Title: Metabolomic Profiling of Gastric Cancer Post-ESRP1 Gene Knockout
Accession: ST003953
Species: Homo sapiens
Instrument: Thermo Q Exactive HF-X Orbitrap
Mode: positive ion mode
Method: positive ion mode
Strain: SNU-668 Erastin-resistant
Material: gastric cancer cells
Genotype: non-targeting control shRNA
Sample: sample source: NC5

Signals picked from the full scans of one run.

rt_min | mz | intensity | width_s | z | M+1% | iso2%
5.80 | 84.084 | 1.7e6 | 6 | - | - | -
5.80 | 670.403 | 8.3e5 | 3 | - | - | -
5.81 | 331.204 | 4.3e6 | 3 | - | - | -
5.81 | 596.361 | 9.8e5 | 3 | - | - | -
5.82 | 637.389 | 1.3e6 | 6 | - | - | -
5.82 | 649.396 | 9.4e5 | 6 | - | - | -
5.82 | 140.025 | 8.2e5 | 13 | - | - | -
5.83 | 151.042 | 8.9e5 | 5 | - | - | -
5.83 | 130.074 | 8.1e5 | 8 | - | - | -
5.83 | 187.126 | 1.4e7 | 4 | 1 | 9 | -
5.83 | 83.039 | 5.2e6 | 12 | - | - | -
5.83 | 113.076 | 9.2e5 | 9 | - | - | -
5.84 | 88.113 | 1.3e7 | 4 | - | - | -
5.84 | 255.987 | 1.2e6 | 30 | - | - | -
5.85 | 244.958 | 2.2e6 | 12 | - | - | -
5.85 | 214.180 | 1.7e6 | 2 | - | - | -
5.85 | 453.342 | 1.6e6 | 6 | - | - | -
5.85 | 216.159 | 1.5e6 | 3 | - | - | -
5.85 | 301.036 | 1.0e6 | 12 | - | - | -
5.85 | 123.055 | 8.8e5 | 14 | - | - | -
5.85 | 151.070 | 8.4e5 | 21 | - | - | -
5.86 | 162.034 | 2.4e6 | 60 | - | - | -
5.86 | 275.018 | 1.9e6 | 12 | - | - | -
5.86 | 217.116 | 8.2e5 | 11 | - | - | -
5.86 | 203.129 | 7.7e5 | 4 | - | - | -
5.86 | 431.257 | 1.4e6 | 3 | - | - | -
5.86 | 228.083 | 1.2e6 | 12 | - | - | -
5.86 | 283.019 | 1.2e6 | 51 | - | - | -
5.86 | 179.054 | 9.2e5 | 13 | - | - | -
5.87 | 230.123 | 6.7e6 | 15 | - | - | -
5.87 | 74.033 | 4.2e6 | 11 | - | - | -
5.87 | 263.988 | 3.1e6 | 13 | - | - | -
5.87 | 84.067 | 2.6e6 | 7 | - | - | -
5.87 | 246.955 | 2.1e6 | 13 | - | - | -
5.87 | 239.149 | 1.6e6 | 10 | - | - | -
5.87 | 292.226 | 1.3e6 | 2 | - | - | -
5.87 | 210.128 | 1.1e6 | 11 | - | - | -
5.87 | 267.983 | 1.0e6 | 29 | - | - | -
5.87 | 209.052 | 1.0e6 | 9 | - | - | -
5.87 | 142.053 | 9.8e5 | 8 | - | - | -
5.88 | 211.093 | 1.2e7 | 14 | 1 | 12 | -
5.88 | 83.536 | 1.1e7 | 15 | - | - | -
5.88 | 201.064 | 9.8e6 | 15 | 1 | 14 | 49
5.88 | 220.095 | 4.8e6 | 15 | - | - | -
5.88 | 143.004 | 4.4e6 | 13 | - | - | -
5.88 | 455.320 | 4.4e6 | 13 | - | - | -
5.88 | 144.069 | 3.9e6 | 7 | - | - | -
5.88 | 192.062 | 3.7e6 | 15 | - | - | -
5.88 | 168.025 | 3.6e6 | 45 | - | - | -
5.88 | 265.986 | 3.0e6 | 13 | - | - | -
5.88 | 95.546 | 2.8e6 | 13 | - | - | -
5.88 | 185.095 | 1.9e6 | 15 | - | - | -
5.88 | 200.113 | 1.9e6 | 16 | - | - | -
5.88 | 181.082 | 1.4e6 | 13 | - | - | -
5.88 | 181.107 | 9.3e5 | 3 | - | - | -
5.88 | 294.049 | 9.0e5 | 4 | - | - | -
5.88 | 130.065 | 7.8e5 | 2 | - | - | -
5.89 | 83.038 | 1.0e7 | 12 | - | - | -
5.89 | 140.056 | 6.4e6 | 14 | - | - | -
5.89 | 184.118 | 1.5e6 | 11 | - | - | -
5.89 | 232.121 | 1.4e6 | 11 | - | - | -
5.89 | 285.017 | 1.3e6 | 12 | - | - | -
5.89 | 264.990 | 1.3e6 | 7 | - | - | -
5.89 | 207.108 | 9.9e5 | 13 | - | - | -
5.89 | 87.044 | 8.4e5 | 4 | - | - | -
5.89 | 227.125 | 7.5e5 | 2 | - | - | -
5.90 | 183.098 | 1.3e7 | 15 | - | - | -
5.90 | 182.033 | 5.0e6 | 17 | 1 | 19 | -
5.90 | 84.078 | 2.5e6 | 7 | - | - | -
5.90 | 74.034 | 2.2e6 | 10 | - | - | -
5.90 | 187.056 | 2.0e6 | 51 | - | - | -
5.90 | 221.159 | 1.0e6 | 11 | - | - | -
5.90 | 190.074 | 9.9e5 | 11 | - | - | -
5.90 | 202.129 | 8.0e6 | 14 | - | - | -
5.90 | 164.067 | 5.3e6 | 13 | 1 | 13 | -
5.90 | 398.205 | 1.2e6 | 10 | - | - | -
5.91 | 156.039 | 1.7e6 | 25 | - | - | -
5.91 | 142.007 | 1.4e6 | 11 | - | - | -
5.91 | 185.107 | 1.1e6 | 4 | - | - | -
5.91 | 113.060 | 1.0e6 | 8 | - | - | -
5.91 | 111.012 | 8.7e5 | 8 | - | - | -
5.92 | 269.201 | 6.1e6 | 3 | 1 | 18 | -
5.92 | 513.362 | 4.1e6 | 4 | 1 | 28 | -
5.92 | 184.099 | 3.4e6 | 4 | - | - | -
5.92 | 334.295 | 3.1e6 | 3 | - | - | -
5.92 | 184.030 | 2.6e6 | 13 | - | - | -
5.92 | 222.092 | 2.1e6 | 17 | - | - | -
5.92 | 551.318 | 1.9e6 | 4 | 1 | 36 | -
5.92 | 198.085 | 1.7e6 | 13 | - | - | -
5.92 | 268.169 | 1.6e6 | 4 | - | - | -
5.92 | 171.149 | 1.4e6 | 17 | - | - | -
5.92 | 268.193 | 1.4e6 | 4 | - | - | -
5.92 | 267.185 | 1.3e6 | 3 | - | - | -
5.92 | 201.050 | 1.1e6 | 10 | - | - | -
5.92 | 231.125 | 1.0e6 | 13 | - | - | -
5.92 | 225.145 | 8.3e5 | 7 | - | - | -
5.93 | 536.348 | 3.7e6 | 5 | 1 | 21 | -
5.93 | 118.086 | 1.9e6 | 40 | - | - | -
5.93 | 357.220 | 1.7e6 | 3 | - | - | -
5.93 | 442.337 | 1.6e6 | 4 | - | - | -
5.93 | 214.180 | 1.2e6 | 4 | - | - | -
5.93 | 228.232 | 9.1e5 | 4 | - | - | -
5.93 | 139.028 | 7.4e5 | 11 | - | - | -
5.94 | 103.051 | 3.2e6 | 14 | - | - | -
5.94 | 227.175 | 2.9e6 | 33 | - | - | -
5.94 | 447.292 | 1.7e6 | 8 | - | - | -
5.94 | 94.065 | 1.3e6 | 8 | - | - | -
5.94 | 456.324 | 1.1e6 | 10 | - | - | -
5.94 | 83.540 | 7.6e5 | 7 | - | - | -
5.94 | 202.216 | 2.5e6 | 2 | - | - | -
5.94 | 443.232 | 2.4e6 | 2 | - | - | -
5.94 | 113.108 | 8.7e5 | 10 | - | - | -
5.94 | 203.130 | 8.4e5 | 2 | - | - | -
5.95 | 141.113 | 1.2e6 | 7 | - | - | -
5.95 | 170.063 | 1.0e6 | 3 | - | - | -
5.95 | 348.238 | 7.6e5 | 3 | - | - | -
5.96 | 144.138 | 8.4e6 | 3 | - | - | -
5.96 | 130.159 | 6.2e6 | 7 | - | - | -
5.96 | 232.136 | 3.9e6 | 3 | - | - | -
5.96 | 130.086 | 1.7e6 | 35 | - | - | -
5.96 | 236.031 | 1.5e6 | 2 | - | - | -
5.96 | 148.097 | 1.2e6 | 10 | - | - | -
5.96 | 89.060 | 9.1e5 | 16 | - | - | -
5.96 | 86.088 | 8.3e5 | 12 | - | - | -
5.96 | 340.240 | 7.5e5 | 5 | - | - | -
5.97 | 382.153 | 2.7e6 | 3 | - | - | -
5.97 | 355.095 | 2.5e6 | 6 | 2 | 56 | -
5.97 | 244.190 | 2.3e6 | 2 | - | - | -
5.97 | 182.154 | 1.0e6 | 4 | - | - | -
5.97 | 106.087 | 8.1e5 | 7 | - | - | -
5.97 | 588.431 | 8.7e6 | 4 | 1 | 29 | -
5.97 | 226.180 | 2.4e6 | 3 | - | - | -
5.97 | 460.268 | 1.3e6 | 7 | - | - | -
5.97 | 359.236 | 1.2e6 | 2 | - | - | -
5.97 | 353.116 | 1.1e6 | 6 | - | - | -
5.97 | 266.172 | 1.1e6 | 2 | - | - | -
5.97 | 375.609 | 1.1e6 | 4 | - | - | -
5.97 | 709.191 | 1.1e6 | 4 | - | - | -
5.97 | 329.005 | 7.4e5 | 3 | - | - | -
5.98 | 687.214 | 1.3e7 | 5 | 1 | 43 | 15
5.98 | 593.386 | 5.0e6 | 4 | 1 | 39 | -
5.98 | 199.180 | 4.4e6 | 4 | - | - | -
5.98 | 571.404 | 1.4e6 | 5 | - | - | -
5.98 | 309.126 | 1.3e6 | 6 | - | - | -
5.98 | 177.127 | 7.8e5 | 4 | - | - | -
5.99 | 346.149 | 1.2e7 | 2 | 1 | 34 | 10
5.99 | 191.070 | 8.1e6 | 2 | - | - | -
5.99 | 467.154 | 7.7e6 | 2 | - | - | -
5.99 | 291.071 | 7.3e6 | 2 | - | - | -
5.99 | 164.063 | 6.8e6 | 2 | - | - | -
5.99 | 227.066 | 5.9e6 | 2 | - | - | -
5.99 | 327.118 | 5.7e6 | 2 | 1 | 27 | -
5.99 | 332.097 | 4.9e6 | 2 | 1 | 29 | -
5.99 | 246.097 | 4.8e6 | 2 | - | - | -
5.99 | 351.128 | 4.5e6 | 2 | 1 | 31 | -
5.99 | 365.180 | 4.3e6 | 2 | 1 | 31 | -
5.99 | 167.034 | 4.0e6 | 3 | - | - | -
5.99 | 147.540 | 3.9e6 | 2 | - | - | -
5.99 | 121.029 | 3.8e6 | 3 | - | - | -
5.99 | 286.092 | 3.6e6 | 2 | - | - | -
5.99 | 190.050 | 3.4e6 | 3 | - | - | -
5.99 | 136.032 | 3.1e6 | 2 | - | - | -
5.99 | 205.086 | 2.3e6 | 3 | - | - | -
5.99 | 261.052 | 2.3e6 | 2 | - | - | -
5.99 | 304.102 | 1.6e6 | 2 | - | - | -
5.99 | 309.081 | 1.4e6 | 2 | - | - | -
5.99 | 500.378 | 1.4e6 | 2 | - | - | -
5.99 | 260.113 | 1.3e6 | 2 | - | - | -
5.99 | 320.170 | 1.2e6 | 2 | - | - | -
5.99 | 444.404 | 1.2e6 | 2 | - | - | -
5.99 | 419.103 | 9.4e5 | 2 | - | - | -
5.99 | 151.072 | 9.1e5 | 4 | - | - | -
6.00 | 267.060 | 3.1e6 | 3 | - | - | -
6.00 | 283.034 | 1.4e6 | 3 | - | - | -
6.00 | 505.333 | 1.3e6 | 2 | - | - | -
6.00 | 241.133 | 1.3e6 | 2 | - | - | -
6.00 | 163.072 | 1.2e6 | 3 | - | - | -
6.00 | 344.050 | 1.1e6 | 2 | - | - | -
6.01 | 228.195 | 8.0e6 | 4 | 1 | 19 | -
6.01 | 417.277 | 7.0e6 | 4 | 1 | 22 | -
6.01 | 193.654 | 3.2e6 | 14 | - | - | -
6.01 | 250.177 | 2.8e6 | 3 | - | - | -
6.01 | 283.151 | 2.3e6 | 6 | - | - | -
6.01 | 207.099 | 1.2e6 | 4 | - | - | -
6.01 | 211.180 | 4.7e6 | 3 | - | - | -
6.01 | 406.352 | 2.3e6 | 2 | - | - | -
6.01 | 210.148 | 1.9e6 | 2 | - | - | -
6.01 | 301.075 | 1.3e6 | 2 | - | - | -
6.01 | 253.140 | 9.5e5 | 5 | - | - | -
6.02 | 242.211 | 4.6e6 | 3 | - | - | -
6.02 | 472.144 | 2.1e6 | 2 | - | - | -
6.02 | 651.428 | 2.0e6 | 3 | - | - | -
6.02 | 329.193 | 1.3e6 | 5 | - | - | -
6.02 | 79.055 | 8.9e5 | 3 | - | - | -
6.03 | 205.078 | 1.1e7 | 3 | 2 | 27 | -
6.03 | 488.263 | 1.1e7 | 3 | 1 | 30 | -
6.03 | 118.065 | 8.5e6 | 4 | - | - | -
6.03 | 398.164 | 7.4e6 | 2 | 2 | 66 | -
6.03 | 225.591 | 5.2e6 | 3 | 2 | 44 | -
6.03 | 445.125 | 4.9e6 | 2 | 1 | 33 | 51
6.03 | 281.101 | 4.7e6 | 3 | - | - | -
6.03 | 474.284 | 4.7e6 | 3 | 1 | 30 | -
6.03 | 234.597 | 4.7e6 | 2 | - | - | -
6.03 | 369.169 | 4.6e6 | 3 | 1 | 25 | -
6.03 | 93.070 | 4.1e6 | 3 | - | - | -
6.03 | 246.105 | 4.0e6 | 2 | - | - | -
6.03 | 165.563 | 3.9e6 | 2 | - | - | -
6.03 | 790.377 | 3.3e6 | 3 | - | - | -
6.03 | 214.083 | 3.2e6 | 2 | - | - | -
6.03 | 255.620 | 3.0e6 | 2 | - | - | -
6.03 | 119.049 | 2.3e6 | 4 | - | - | -
6.03 | 646.472 | 2.1e6 | 3 | - | - | -
6.03 | 147.065 | 2.0e6 | 3 | - | - | -
6.03 | 163.112 | 1.9e6 | 5 | - | - | -
6.03 | 488.300 | 1.8e6 | 6 | - | - | -
6.03 | 83.050 | 1.6e6 | 3 | - | - | -
6.03 | 249.113 | 1.5e6 | 7 | - | - | -
6.03 | 255.110 | 1.5e6 | 2 | - | - | -
6.03 | 136.022 | 1.4e6 | 24 | - | - | -
6.03 | 85.029 | 1.3e6 | 6 | - | - | -
6.03 | 410.311 | 1.1e6 | 4 | - | - | -
6.04 | 272.258 | 8.2e6 | 3 | - | - | -
6.04 | 85.102 | 3.7e6 | 38 | - | - | -
6.04 | 466.222 | 3.4e6 | 2 | - | - | -
6.04 | 199.169 | 1.8e6 | 20 | - | - | -
6.04 | 303.055 | 1.2e6 | 11 | - | - | -
6.04 | 102.126 | 3.3e6 | 4 | - | - | -
6.04 | 166.086 | 3.0e6 | 40 | - | - | -
6.04 | 215.157 | 2.2e6 | 4 | - | - | -
6.04 | 226.122 | 1.7e6 | 2 | - | - | -
6.04 | 167.154 | 1.2e6 | 6 | - | - | -
6.05 | 158.154 | 1.3e7 | 4 | 1 | 8 | -
6.05 | 290.268 | 9.3e6 | 3 | 1 | 18 | -
6.05 | 327.141 | 8.7e6 | 3 | - | - | -
6.05 | 305.159 | 4.6e6 | 4 | - | - | -
6.05 | 270.315 | 2.8e6 | 2 | - | - | -
6.05 | 214.253 | 2.2e6 | 3 | - | - | -
6.05 | 414.214 | 2.1e6 | 3 | - | - | -
6.05 | 421.316 | 1.9e6 | 2 | - | - | -
6.05 | 373.134 | 1.9e6 | 2 | - | - | -
6.05 | 343.114 | 1.4e6 | 2 | - | - | -
6.05 | 130.050 | 8.6e5 | 7 | - | - | -
6.06 | 398.241 | 1.3e7 | 3 | 1 | 24 | -
6.06 | 463.363 | 8.1e6 | 3 | 1 | 31 | -
6.06 | 477.343 | 4.6e6 | 3 | - | - | -
6.06 | 200.237 | 2.1e6 | 2 | - | - | -
6.06 | 186.221 | 1.4e6 | 2 | - | - | -
6.06 | 329.005 | 1.4e6 | 7 | - | - | -
6.06 | 357.267 | 1.2e6 | 19 | - | - | -
6.06 | 327.007 | 1.1e6 | 2 | - | - | -
6.06 | 131.086 | 9.0e5 | 2 | - | - | -
6.07 | 244.263 | 8.6e6 | 4 | - | - | -
6.07 | 286.310 | 2.2e6 | 3 | - | - | -
6.07 | 214.167 | 1.5e6 | 16 | - | - | -
6.07 | 350.253 | 1.4e6 | 16 | - | - | -
6.07 | 227.157 | 1.1e6 | 2 | - | - | -
6.07 | 142.159 | 7.7e5 | 2 | - | - | -
6.08 | 212.237 | 2.5e6 | 3 | - | - | -
6.08 | 286.273 | 2.4e6 | 5 | - | - | -
6.08 | 268.263 | 1.2e6 | 3 | - | - | -
6.08 | 103.112 | 1.0e7 | 40 | - | - | -
6.08 | 370.294 | 3.2e6 | 3 | - | - | -
6.09 | 426.697 | 1.1e7 | 2 | 2 | 33 | -
6.09 | 83.086 | 7.4e6 | 50 | - | - | -
6.09 | 494.253 | 6.5e6 | 3 | 1 | 35 | -
6.09 | 117.070 | 5.1e6 | 3 | - | - | -
6.09 | 473.157 | 4.5e6 | 3 | 1 | 31 | 60
6.09 | 104.062 | 4.2e6 | 4 | - | - | -
6.09 | 177.127 | 3.2e6 | 3 | - | - | -
6.09 | 172.571 | 2.9e6 | 2 | - | - | -
6.09 | 248.612 | 2.9e6 | 3 | - | - | -
6.09 | 228.099 | 2.2e6 | 3 | - | - | -
6.09 | 299.148 | 1.8e6 | 2 | - | - | -
6.09 | 111.044 | 1.8e6 | 10 | - | - | -
6.09 | 95.049 | 1.4e6 | 3 | - | - | -
6.09 | 269.172 | 1.0e6 | 4 | - | - | -
6.10 | 483.185 | 1.4e7 | 3 | 1 | 40 | 13
6.10 | 846.441 | 1.2e7 | 2 | 1 | 45 | -
6.10 | 426.195 | 1.2e7 | 2 | 1 | 30 | -
6.10 | 516.329 | 8.4e6 | 3 | 1 | 35 | -
6.10 | 295.117 | 6.5e6 | 3 | - | - | -
6.10 | 239.607 | 6.0e6 | 2 | 2 | 35 | -
6.10 | 851.396 | 5.8e6 | 2 | 1 | 71 | -
6.10 | 397.200 | 5.5e6 | 3 | 1 | 33 | -
6.10 | 103.054 | 3.5e6 | 4 | - | - | -
6.10 | 133.065 | 3.3e6 | 4 | - | - | -
6.10 | 495.153 | 3.0e6 | 3 | - | - | -
6.10 | 867.370 | 2.9e6 | 2 | - | - | -
6.10 | 260.120 | 2.7e6 | 3 | 2 | 51 | -
6.10 | 269.636 | 2.6e6 | 2 | - | - | -
6.10 | 633.297 | 2.6e6 | 2 | - | - | -
6.10 | 115.054 | 2.5e6 | 4 | - | - | -
6.10 | 172.133 | 2.2e6 | 6 | - | - | -
6.10 | 129.055 | 2.0e6 | 3 | - | - | -
6.10 | 255.582 | 1.7e6 | 2 | - | - | -
6.10 | 263.127 | 1.6e6 | 3 | - | - | -
6.10 | 83.050 | 1.5e6 | 3 | - | - | -
6.10 | 414.321 | 1.2e6 | 3 | - | - | -
6.10 | 145.101 | 1.1e6 | 3 | - | - | -
6.10 | 511.126 | 1.1e6 | 2 | - | - | -
6.10 | 132.081 | 1.1e6 | 2 | - | - | -
6.10 | 246.139 | 1.0e6 | 7 | - | - | -
6.11 | 502.315 | 1.3e7 | 4 | 1 | 29 | -
6.11 | 182.009 | 2.8e6 | 3 | - | - | -
6.11 | 555.316 | 1.5e6 | 9 | - | - | -
6.11 | 103.801 | 1.4e6 | 4 | - | - | -
6.11 | 123.055 | 9.0e5 | 3 | - | - | -
6.11 | 390.357 | 6.7e6 | 4 | 1 | 34 | -
6.11 | 340.259 | 4.4e6 | 24 | - | - | -
6.11 | 447.291 | 3.1e6 | 3 | - | - | -
6.11 | 311.182 | 1.3e6 | 3 | - | - | -
6.11 | 139.988 | 1.0e6 | 15 | - | - | -
6.12 | 319.151 | 1.5e6 | 3 | - | - | -
6.12 | 329.192 | 1.3e6 | 5 | - | - | -
6.12 | 476.264 | 8.5e5 | 4 | - | - | -
6.13 | 446.253 | 6.2e6 | 7 | 1 | 30 | -
6.13 | 473.263 | 1.8e6 | 4 | - | - | -
6.14 | 241.173 | 8.5e6 | 2 | 1 | 12 | -
6.14 | 258.279 | 5.2e6 | 3 | 1 | 15 | -
6.14 | 493.259 | 3.4e6 | 3 | - | - | -
6.14 | 84.096 | 3.1e6 | 3 | - | - | -
6.14 | 476.314 | 2.2e6 | 2 | - | - | -
6.14 | 495.345 | 2.2e6 | 1 | - | - | -
6.14 | 341.277 | 2.1e6 | 2 | - | - | -
6.14 | 170.096 | 1.5e6 | 4 | - | - | -
6.14 | 376.292 | 1.4e6 | 2 | - | - | -
6.14 | 89.060 | 9.2e5 | 8 | - | - | -
6.14 | 174.953 | 9.2e5 | 8 | - | - | -
6.15 | 451.275 | 4.9e6 | 3 | 1 | 29 | -
6.15 | 395.309 | 3.4e6 | 3 | - | - | -
6.15 | 154.990 | 1.6e6 | 19 | - | - | -
6.15 | 268.263 | 1.6e6 | 10 | - | - | -
6.15 | 314.341 | 1.6e6 | 3 | - | - | -
6.15 | 279.101 | 1.5e6 | 2 | - | - | -
6.15 | 509.233 | 1.3e6 | 4 | - | - | -
6.15 | 246.242 | 1.2e6 | 6 | - | - | -
6.15 | 515.241 | 8.7e5 | 2 | - | - | -
6.15 | 84.079 | 3.4e6 | 15 | - | - | -
6.15 | 260.167 | 2.5e6 | 4 | - | - | -
6.15 | 357.224 | 1.5e6 | 9 | - | - | -
6.15 | 448.341 | 1.4e6 | 5 | - | - | -
6.15 | 112.018 | 1.1e6 | 7 | - | - | -
6.15 | 228.195 | 9.4e5 | 5 | - | - | -
6.16 | 416.336 | 2.6e6 | 3 | - | - | -
6.16 | 171.149 | 1.9e6 | 10 | - | - | -
6.16 | 79.042 | 1.5e6 | 23 | - | - | -
6.17 | 386.326 | 5.2e6 | 3 | - | - | -
6.17 | 424.341 | 3.9e6 | 3 | - | - | -
6.17 | 272.294 | 2.0e6 | 5 | - | - | -
6.17 | 102.124 | 1.3e6 | 3 | - | - | -
6.17 | 299.175 | 1.0e6 | 4 | - | - | -
6.17 | 338.266 | 9.6e5 | 3 | - | - | -
6.18 | 327.213 | 5.4e6 | 3 | - | - | -
6.18 | 457.276 | 5.0e6 | 3 | 1 | 38 | -
6.18 | 294.242 | 4.4e6 | 6 | 1 | 24 | -
6.18 | 452.321 | 2.8e6 | 4 | - | - | -
6.18 | 442.352 | 2.6e6 | 2 | - | - | -
6.18 | 195.098 | 2.0e6 | 3 | - | - | -
6.18 | 445.312 | 2.0e6 | 5 | - | - | -
6.18 | 354.336 | 1.2e6 | 3 | - | - | -
6.18 | 389.185 | 1.0e6 | 4 | - | - | -
6.18 | 266.283 | 8.7e5 | 2 | - | - | -
6.18 | 110.020 | 6.1e6 | 21 | - | - | -
6.18 | 355.244 | 5.7e6 | 3 | - | - | -
6.18 | 182.985 | 5.7e6 | 21 | - | - | -
6.18 | 418.388 | 5.2e6 | 3 | 1 | 22 | -
6.18 | 239.161 | 3.0e6 | 5 | - | - | -
6.18 | 252.268 | 1.6e6 | 3 | - | - | -
6.18 | 225.145 | 1.5e6 | 3 | - | - | -
6.18 | 113.964 | 8.4e5 | 5 | - | - | -
6.19 | 415.303 | 4.1e6 | 3 | 1 | 39 | -
6.19 | 151.072 | 3.9e6 | 3 | - | - | -
6.19 | 281.295 | 2.5e6 | 4 | - | - | -
6.19 | 714.492 | 2.4e6 | 3 | 1 | 57 | -
6.19 | 357.259 | 2.3e6 | 2 | - | - | -
6.19 | 385.255 | 1.9e6 | 3 | - | - | -
6.19 | 412.341 | 1.7e6 | 4 | - | - | -
6.19 | 89.507 | 1.6e6 | 16 | - | - | -
6.19 | 433.176 | 1.2e6 | 2 | - | - | -
6.19 | 358.367 | 1.2e6 | 3 | - | - | -
6.19 | 322.271 | 1.1e6 | 8 | - | - | -
6.19 | 331.145 | 8.5e5 | 3 | - | - | -
6.19 | 83.049 | 8.2e5 | 4 | - | - | -
6.19 | 184.112 | 7.7e5 | 2 | - | - | -
6.20 | 342.372 | 4.1e6 | 3 | - | - | -
6.20 | 281.164 | 3.6e6 | 7 | - | - | -
6.20 | 197.037 | 1.9e6 | 14 | - | - | -
6.20 | 102.132 | 1.7e6 | 8 | - | - | -
6.20 | 270.242 | 1.4e6 | 9 | - | - | -
6.20 | 328.320 | 1.3e6 | 3 | - | - | -
6.20 | 264.268 | 1.3e6 | 5 | - | - | -
6.21 | 186.185 | 1.0e7 | 2 | 1 | 15 | -
6.21 | 83.061 | 5.1e6 | 40 | - | - | -
6.21 | 475.324 | 1.9e6 | 7 | - | - | -
6.21 | 213.982 | 8.7e5 | 3 | - | - | -
6.22 | 172.956 | 2.8e6 | 23 | - | - | -
6.22 | 111.020 | 2.3e6 | 21 | - | - | -
6.22 | 425.343 | 1.9e6 | 4 | - | - | -
6.22 | 316.224 | 1.9e6 | 6 | - | - | -
6.22 | 282.190 | 1.5e6 | 8 | - | - | -
